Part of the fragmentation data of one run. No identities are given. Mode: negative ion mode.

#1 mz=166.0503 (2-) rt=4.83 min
79.956:9 123.032:15 124.040:32 166.051:100

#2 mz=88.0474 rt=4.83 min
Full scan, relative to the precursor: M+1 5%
54.132:1 60.099:1 70.189:1 73.206:1 76.588:2 77.951:2 80.006:1 86.370:1 88.047:100

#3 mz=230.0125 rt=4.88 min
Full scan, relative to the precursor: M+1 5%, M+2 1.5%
79.956:5 107.037:46 108.044:3 150.055:100 230.013:98

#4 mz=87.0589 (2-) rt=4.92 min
87.044:100

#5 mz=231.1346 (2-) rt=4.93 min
74.024:6 108.039:2 130.086:9 141.102:4 143.118:10 151.059:5 169.098:6 187.109:100 231.135:36

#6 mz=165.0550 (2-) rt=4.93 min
95.032:3 106.041:10 119.049:76 121.029:11 121.065:100 122.023:4 123.027:5 149.009:5 150.018:16 165.055:55

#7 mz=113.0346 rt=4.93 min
68.995:100 113.035:11

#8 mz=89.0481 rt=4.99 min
51.484:2 58.225:2 70.568:3 70.583:2 70.604:2 71.013:2 73.601:2 73.612:2 76.850:3 89.048:100

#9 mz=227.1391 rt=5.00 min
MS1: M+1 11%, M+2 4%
61.987:3 66.034:1 76.895:1 78.958:1 82.065:6 84.081:1 96.044:2 107.889:1 112.075:3 114.055:39 156.065:1 183.149:3 227.141:100

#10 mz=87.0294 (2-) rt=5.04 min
87.044:100

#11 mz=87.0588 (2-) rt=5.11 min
87.044:100

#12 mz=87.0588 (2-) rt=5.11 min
72.936:100 83.165:87 83.186:89

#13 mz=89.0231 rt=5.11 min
58.936:2 59.012:2 71.013:3 77.941:2 80.104:2 83.896:2 87.007:2 89.023:100

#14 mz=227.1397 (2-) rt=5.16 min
58.939:1 61.987:1 66.034:1 77.018:1 77.043:1 77.048:1 77.948:1 80.450:1 80.786:1 82.065:6 84.211:1 86.364:1 96.044:1 107.882:1 112.075:3 112.531:1 114.055:33 121.789:1 133.854:1 156.129:1 183.149:2 184.458:1 209.117:1 221.266:1 227.141:100

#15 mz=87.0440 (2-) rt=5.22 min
87.044:100

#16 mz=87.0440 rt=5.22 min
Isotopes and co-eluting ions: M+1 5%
87.044:100

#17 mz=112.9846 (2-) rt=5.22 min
68.995:100 112.984:7

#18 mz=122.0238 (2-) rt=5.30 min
51.620:2 54.133:2 58.944:3 60.609:2 63.017:2 65.107:2 70.227:2 73.227:3 78.034:21 86.373:3 87.865:3 94.028:5 96.239:4 99.335:2 107.896:3 122.024:100 133.909:4 138.585:3

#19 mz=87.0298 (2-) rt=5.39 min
87.044:100

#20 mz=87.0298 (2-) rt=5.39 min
87.044:100

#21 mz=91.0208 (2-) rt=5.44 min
59.966:11 74.990:100 75.961:4 91.021:18 93.000:69

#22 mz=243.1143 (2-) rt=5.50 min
79.956:5 95.951:1 96.959:2 243.115:100 345.138:4 397.207:1

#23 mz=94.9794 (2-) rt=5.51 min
76.969:100 94.980:41

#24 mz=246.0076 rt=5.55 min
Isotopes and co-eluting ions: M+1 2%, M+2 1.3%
79.956:3 123.032:16 124.040:36 166.050:100 246.008:83

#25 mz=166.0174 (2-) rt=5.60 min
79.956:44 80.964:2 107.045:1 119.049:2 120.053:11 121.065:2 122.032:1 122.068:16 123.031:2 124.040:4 166.018:100

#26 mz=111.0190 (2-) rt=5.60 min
57.706:1 59.862:1 60.663:1 62.673:1 70.453:2 73.493:2 76.435:2 76.612:2 76.724:2 77.943:2 79.940:2 80.088:2 83.768:2 83.851:2 83.893:1 86.362:1 87.708:2 91.933:2 92.028:2 92.043:2 96.544:1 101.359:2 107.881:3 111.019:100 121.786:2

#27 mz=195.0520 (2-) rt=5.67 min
94.003:1 110.035:1 123.007:3 124.051:5 137.022:7 152.046:1 180.029:13 195.052:100

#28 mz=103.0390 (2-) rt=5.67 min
57.033:62 70.313:1 70.486:1 70.696:1 73.462:1 77.774:1 77.942:1 83.888:1 86.362:2 87.803:1 96.223:2 101.023:3 103.039:100 106.747:1 107.874:1

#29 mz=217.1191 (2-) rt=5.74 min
73.039:3 74.023:3 130.086:24 143.118:7 155.118:4 173.093:14 187.109:100 217.120:73

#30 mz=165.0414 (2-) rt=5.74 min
59.013:14 80.964:26 93.034:14 94.040:3 106.041:5 107.049:3 108.019:6 119.049:45 121.029:5 121.065:73 122.035:7 126.030:3 149.009:3 150.018:5 165.041:100

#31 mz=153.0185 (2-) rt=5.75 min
81.033:2 85.029:4 95.013:4 108.021:82 109.029:100 123.008:5 153.019:93

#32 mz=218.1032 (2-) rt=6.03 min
71.013:8 71.049:12 88.039:100 99.044:3 146.082:43 174.096:6 188.112:8 218.103:61

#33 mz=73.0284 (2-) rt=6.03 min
73.028:100

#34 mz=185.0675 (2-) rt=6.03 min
59.024:4 98.011:15 112.027:2 113.035:12 125.035:23 142.062:100 185.066:3

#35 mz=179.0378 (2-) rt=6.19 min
74.990:7 77.006:100 91.021:5 179.038:33

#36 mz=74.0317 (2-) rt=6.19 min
54.126:1 74.032:100 76.004:1 77.940:1 79.316:1 79.475:1 83.018:1 83.130:1 86.972:1 91.147:1 91.164:1

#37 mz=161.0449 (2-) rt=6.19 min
59.013:4 71.012:3 73.028:8 85.028:4 87.008:100 99.044:20 161.045:17

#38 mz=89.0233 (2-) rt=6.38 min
56.737:1 58.905:1 58.935:2 60.060:1 64.416:2 71.012:2 76.008:1 77.944:2 79.035:2 79.748:2 82.985:1 87.007:3 89.023:100 107.878:2

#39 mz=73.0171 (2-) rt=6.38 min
73.028:100

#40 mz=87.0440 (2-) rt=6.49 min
76.265:1 83.293:1 83.352:1 83.357:1 87.044:100

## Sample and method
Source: Homo sapiens
Mass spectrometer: Thermo Q Exactive HF hybrid Orbitrap
Preparation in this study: Stool polar metabolite extraction at 10 mg/mL; HILIC (SeQuant ZIC-pHILIC) LC-MS/MS on Thermo Q Exactive HF with data-dependent acquisition.
Time: infancy
Material: feces
Clinical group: not peanut allergic (tolerant)
Run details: chromatography: HILIC; SeQuant ZIC-pHILIC (150 x 2.1 mm,5um); allergic infant: Tolerant infant
Data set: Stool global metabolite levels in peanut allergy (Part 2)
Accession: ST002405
